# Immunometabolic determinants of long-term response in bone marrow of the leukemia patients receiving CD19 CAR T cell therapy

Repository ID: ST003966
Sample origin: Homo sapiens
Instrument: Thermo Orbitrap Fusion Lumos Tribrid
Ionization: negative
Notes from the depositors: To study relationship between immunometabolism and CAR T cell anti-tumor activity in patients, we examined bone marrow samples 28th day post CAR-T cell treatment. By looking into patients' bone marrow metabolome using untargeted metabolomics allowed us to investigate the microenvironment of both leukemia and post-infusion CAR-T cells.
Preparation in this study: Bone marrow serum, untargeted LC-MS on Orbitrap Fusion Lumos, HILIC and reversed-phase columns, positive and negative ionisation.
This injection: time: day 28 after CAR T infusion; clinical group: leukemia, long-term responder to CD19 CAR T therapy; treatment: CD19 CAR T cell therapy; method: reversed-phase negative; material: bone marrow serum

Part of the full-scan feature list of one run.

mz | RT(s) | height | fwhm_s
671.036 | 763 | 5.6e5 | 18
134.895 | 763 | 6.6e5 | 10
617.477 | 764 | 4.0e5 | 2
224.996 | 764 | 3.8e5 | 7
581.025 | 764 | 6.3e5 | 30
611.034 | 765 | 1.2e6 | 32
452.999 | 765 | 1.1e6 | 51
509.024 | 765 | 8.5e5 | 131
591.029 | 765 | 6.3e5 | 27
316.986 | 765 | 6.1e5 | 110
627.008 | 765 | 4.8e5 | 9
398.937 | 766 | 1.1e6 | 4
309.174 | 767 | 8.5e5 | 6
575.468 | 767 | 4.5e5 | 6
212.998 | 767 | 3.1e5 | 5
549.018 | 768 | 8.7e5 | 28
691.043 | 768 | 5.7e5 | 26
579.499 | 768 | 4.3e5 | 6
463.002 | 768 | 1.2e6 | 77
362.989 | 768 | 7.6e5 | 51
448.987 | 768 | 7.5e5 | 44
639.029 | 768 | 7.4e5 | 22
116.996 | 768 | 4.7e5 | 11
641.026 | 768 | 4.7e5 | 9
128.997 | 768 | 4.5e5 | 85
521.025 | 769 | 6.8e5 | 27
543.028 | 770 | 7.9e5 | 24
558.461 | 770 | 7.5e5 | 10
579.440 | 770 | 3.8e5 | 4
226.995 | 770 | 1.2e6 | 79
430.996 | 770 | 1.2e6 | 72
651.027 | 770 | 1.2e6 | 13
485.005 | 770 | 1.2e6 | 49
518.990 | 770 | 1.1e6 | 23
575.016 | 770 | 1.1e6 | 27
170.988 | 770 | 1.1e6 | 111
432.993 | 770 | 1.0e6 | 51
535.002 | 770 | 9.8e5 | 23
424.987 | 770 | 9.2e5 | 25
442.996 | 770 | 9.0e5 | 36
514.996 | 770 | 8.6e5 | 23
511.021 | 770 | 8.6e5 | 27
454.996 | 770 | 8.4e5 | 36
573.020 | 770 | 8.4e5 | 27
547.003 | 770 | 7.9e5 | 24
561.019 | 770 | 7.6e5 | 27
579.009 | 770 | 7.3e5 | 12
649.032 | 770 | 7.2e5 | 26
665.042 | 770 | 7.1e5 | 19
492.993 | 770 | 7.1e5 | 35
675.010 | 770 | 6.9e5 | 15
268.985 | 770 | 6.5e5 | 78
663.011 | 770 | 6.3e5 | 22
551.016 | 770 | 6.2e5 | 13
721.032 | 770 | 5.2e5 | 14
236.979 | 770 | 4.8e5 | 51
416.981 | 770 | 4.7e5 | 63
553.032 | 770 | 4.5e5 | 5
571.042 | 770 | 3.9e5 | 7
623.036 | 770 | 3.7e5 | 5
173.003 | 770 | 3.3e5 | 8
545.005 | 771 | 1.2e6 | 24
595.023 | 771 | 1.2e6 | 23
617.026 | 771 | 1.1e6 | 22
478.996 | 771 | 1.1e6 | 35
567.028 | 771 | 1.0e6 | 32
593.006 | 771 | 1.0e6 | 23
529.012 | 771 | 9.7e5 | 34
603.010 | 771 | 9.3e5 | 22
557.025 | 771 | 9.3e5 | 47
599.035 | 771 | 9.0e5 | 24
420.993 | 771 | 8.2e5 | 68
689.026 | 771 | 8.2e5 | 10
194.988 | 771 | 8.2e5 | 51
675.046 | 771 | 7.6e5 | 21
494.991 | 771 | 7.5e5 | 28
549.038 | 771 | 7.1e5 | 42
643.004 | 771 | 6.9e5 | 9
204.989 | 771 | 6.7e5 | 66
589.013 | 771 | 6.1e5 | 29
588.994 | 771 | 5.8e5 | 8
452.981 | 771 | 5.7e5 | 27
715.039 | 771 | 5.5e5 | 11
542.990 | 771 | 5.0e5 | 18
611.014 | 771 | 4.8e5 | 4
336.973 | 771 | 4.5e5 | 4
525.038 | 771 | 4.0e5 | 3
497.006 | 772 | 1.2e6 | 28
130.993 | 772 | 1.1e6 | 51
484.987 | 772 | 9.5e5 | 23
250.995 | 772 | 6.7e5 | 82
703.041 | 772 | 5.6e5 | 8
162.999 | 772 | 4.4e5 | 71
693.037 | 772 | 8.9e5 | 7
504.993 | 772 | 6.9e5 | 25
659.037 | 772 | 6.8e5 | 23
390.983 | 772 | 5.0e5 | 35
208.984 | 772 | 4.5e5 | 11
475.002 | 773 | 1.0e6 | 36
577.032 | 773 | 9.6e5 | 29
